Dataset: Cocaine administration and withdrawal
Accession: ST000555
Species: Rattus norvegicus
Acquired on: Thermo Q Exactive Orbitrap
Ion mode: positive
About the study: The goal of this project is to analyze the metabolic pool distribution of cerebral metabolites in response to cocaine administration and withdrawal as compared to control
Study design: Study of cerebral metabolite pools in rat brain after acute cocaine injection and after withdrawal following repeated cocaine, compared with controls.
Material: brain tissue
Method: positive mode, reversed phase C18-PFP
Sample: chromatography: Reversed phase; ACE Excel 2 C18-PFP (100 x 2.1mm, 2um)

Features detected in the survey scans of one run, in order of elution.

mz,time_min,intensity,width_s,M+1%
352.4,5.66,4.4e4,2,-
562.5,5.66,4.3e4,3,-
547.4,5.66,4.3e4,3,-
809.5,5.66,4.1e4,4,-
255.1,5.66,3.8e4,4,-
356.3,5.66,3.7e4,3,-
571.4,5.66,3.2e4,3,-
908.0,5.66,3.2e4,5,-
464.4,5.66,2.9e4,9,-
911.0,5.66,2.8e4,2,-
997.9,5.66,2.8e4,9,-
836.9,5.66,2.7e4,4,-
663.6,5.66,2.7e4,7,-
572.4,5.66,2.7e4,6,-
566.6,5.66,2.7e4,3,-
994.8,5.66,2.7e4,4,-
345.1,5.67,5.0e4,4,-
336.5,5.67,3.6e4,6,-
708.4,5.67,3.0e4,6,-
689.6,5.67,3.0e4,2,-
648.6,5.68,9.0e4,3,-
710.2,5.68,4.6e4,5,43
325.2,5.68,4.3e4,3,-
682.3,5.68,3.4e4,13,-
709.4,5.68,3.3e4,4,-
971.9,5.68,3.2e4,5,-
591.6,5.68,3.1e4,3,-
479.5,5.68,2.7e4,3,-
533.5,5.68,2.7e4,7,-
327.3,5.68,1.2e5,2,30
353.4,5.68,1.1e5,2,29
305.2,5.68,7.5e4,2,-
682.9,5.68,4.8e4,1,-
683.6,5.68,4.0e4,3,-
367.4,5.68,3.1e4,6,-
661.4,5.68,3.0e4,4,63
359.3,5.69,3.3e4,3,-
526.4,5.69,2.7e4,6,-
242.7,5.69,2.6e4,7,-
288.6,5.71,2.7e4,3,-
735.5,5.71,1.2e5,2,-
502.2,5.71,3.5e4,3,-
864.7,5.71,3.0e4,6,-
598.4,5.71,2.9e4,5,-
485.3,5.71,2.6e4,10,-
357.2,5.72,9.7e4,3,36
878.7,5.72,7.2e4,3,-
736.0,5.72,7.1e4,3,-
337.3,5.72,6.6e4,2,-
281.3,5.72,4.4e4,2,-
303.3,5.72,4.0e4,2,-
453.5,5.72,3.8e4,3,-
389.2,5.72,3.5e4,5,-
339.3,5.72,3.5e4,3,-
455.4,5.72,3.3e4,5,-
995.9,5.72,3.3e4,7,-
811.7,5.72,3.1e4,3,-
675.6,5.72,3.1e4,5,-
620.4,5.72,2.7e4,4,-
626.3,5.72,2.6e4,4,-
888.5,5.72,2.6e4,16,-
933.2,5.72,2.6e4,4,-
298.2,5.73,6.7e4,3,-
604.5,5.73,5.7e4,3,-
772.8,5.73,5.3e4,11,-
331.2,5.73,5.0e4,3,-
347.4,5.73,4.7e4,6,-
477.1,5.73,3.9e4,4,41
794.5,5.73,3.6e4,3,-
616.3,5.73,3.4e4,4,-
906.8,5.73,3.3e4,4,-
880.4,5.73,3.1e4,5,-
490.3,5.73,3.0e4,3,-
664.7,5.73,2.8e4,3,-
889.8,5.73,2.8e4,9,-
593.4,5.73,2.7e4,3,-
366.4,5.73,4.6e4,3,-
476.5,5.73,4.5e4,3,-
549.3,5.73,4.4e4,3,-
452.4,5.73,4.2e4,10,-
314.3,5.73,3.7e4,10,-
584.2,5.73,3.1e4,6,58
591.3,5.73,3.0e4,4,-
540.4,5.73,2.9e4,4,-
624.4,5.73,2.9e4,4,-
902.5,5.73,2.8e4,8,-
725.2,5.73,2.6e4,4,-
546.3,5.73,2.6e4,2,-
461.5,5.74,2.9e4,2,-
96.9,5.75,1.2e5,4,-
907.3,5.75,3.1e4,4,-
362.1,5.76,3.1e4,8,-
743.7,5.76,1.2e5,4,53
380.7,5.76,1.1e5,3,-
721.2,5.76,9.2e4,4,60
361.2,5.76,7.2e4,2,-
381.4,5.76,6.6e4,2,-
372.5,5.76,5.4e4,3,-
720.7,5.76,4.5e4,5,-
780.4,5.76,2.9e4,7,-
369.6,5.77,9.7e4,2,-
308.2,5.77,5.3e4,3,-
907.9,5.77,2.9e4,8,-
798.9,5.78,5.4e4,2,-
440.1,5.78,4.5e4,3,-
324.2,5.79,4.7e4,2,-
307.3,5.79,2.6e4,6,-
282.9,5.79,6.1e4,4,29
315.2,5.79,6.0e4,3,34
329.3,5.79,3.6e4,4,-
484.1,5.79,2.7e4,8,-
797.9,5.80,9.7e4,3,-
200.2,5.80,3.1e4,15,-
332.1,5.81,6.5e4,2,-
809.5,5.81,4.1e4,2,-
808.7,5.81,4.0e4,3,-
282.3,5.82,4.2e4,4,-
197.0,5.82,2.8e4,7,-
607.6,5.84,6.8e4,5,-
129.2,5.84,3.2e4,29,-
805.7,5.84,3.0e4,4,-
521.6,5.84,2.7e4,2,-
598.7,5.85,6.8e4,2,-
375.1,5.85,6.4e4,2,-
633.4,5.85,6.3e4,2,42
802.5,5.85,5.2e4,5,-
557.2,5.85,4.7e4,4,-
730.4,5.85,4.6e4,4,51
906.0,5.85,4.6e4,16,-
466.6,5.85,4.4e4,3,-
671.7,5.85,4.2e4,3,-
629.7,5.85,4.1e4,2,-
365.2,5.85,3.9e4,2,-
461.4,5.85,3.9e4,3,-
640.3,5.85,3.4e4,6,-
645.6,5.85,3.3e4,4,-
637.4,5.85,3.2e4,4,-
674.8,5.85,3.1e4,5,-
407.5,5.85,3.0e4,4,-
472.0,5.85,2.9e4,3,-
631.8,5.85,2.9e4,2,-
582.1,5.85,2.7e4,5,-
909.3,5.85,2.6e4,2,-
610.3,5.85,1.1e5,8,-
824.6,5.85,1.1e5,5,74
614.2,5.85,9.3e4,5,55
167.1,5.85,8.6e4,22,-
748.5,5.85,6.4e4,5,56
602.3,5.85,5.9e4,2,-
600.6,5.85,4.8e4,3,36
397.3,5.85,4.3e4,3,-
374.2,5.85,4.1e4,3,-
639.3,5.85,3.7e4,3,-
284.4,5.85,3.6e4,2,-
613.5,5.85,3.4e4,7,-
863.6,5.85,3.0e4,5,-
589.4,5.85,3.0e4,4,-
556.3,5.85,2.9e4,4,-
484.4,5.85,2.8e4,4,-
719.8,5.85,2.7e4,3,-
784.8,5.85,2.7e4,4,-
465.6,5.85,2.6e4,4,-
815.6,5.86,8.2e4,3,59
417.3,5.86,3.9e4,3,-
408.4,5.86,3.1e4,4,-
736.5,5.86,3.0e4,10,-
597.6,5.86,2.9e4,3,-
582.6,5.86,2.8e4,4,-
356.3,5.86,2.6e4,7,-
405.6,5.87,6.5e4,3,-
815.8,5.87,3.7e4,3,-
406.3,5.87,3.4e4,4,-
586.0,5.87,2.8e4,8,-
593.3,5.87,2.8e4,5,-
650.5,5.87,2.6e4,7,-
609.4,5.87,9.1e4,23,-
798.9,5.87,9.0e4,5,-
619.3,5.87,4.7e4,4,-
628.0,5.87,3.7e4,3,-
835.1,5.87,2.7e4,4,-
708.3,5.87,2.7e4,3,-
487.3,5.87,2.6e4,4,-
619.5,5.88,5.6e4,3,-
949.6,5.88,4.2e4,3,-
591.4,5.88,3.7e4,5,-
369.2,5.88,3.7e4,4,-
870.6,5.88,3.5e4,5,59
478.7,5.88,3.5e4,4,-
353.0,5.88,3.4e4,2,-
631.3,5.88,3.1e4,1,-
693.4,5.88,3.0e4,4,-
629.2,5.88,2.9e4,6,-
492.3,5.88,2.9e4,9,-
399.2,5.88,2.8e4,4,-
959.7,5.88,2.7e4,4,-
864.5,5.88,2.7e4,4,-
716.3,5.88,2.6e4,2,-
449.4,5.88,2.6e4,15,-
846.6,5.89,1.0e5,4,80
770.6,5.89,8.4e4,3,65
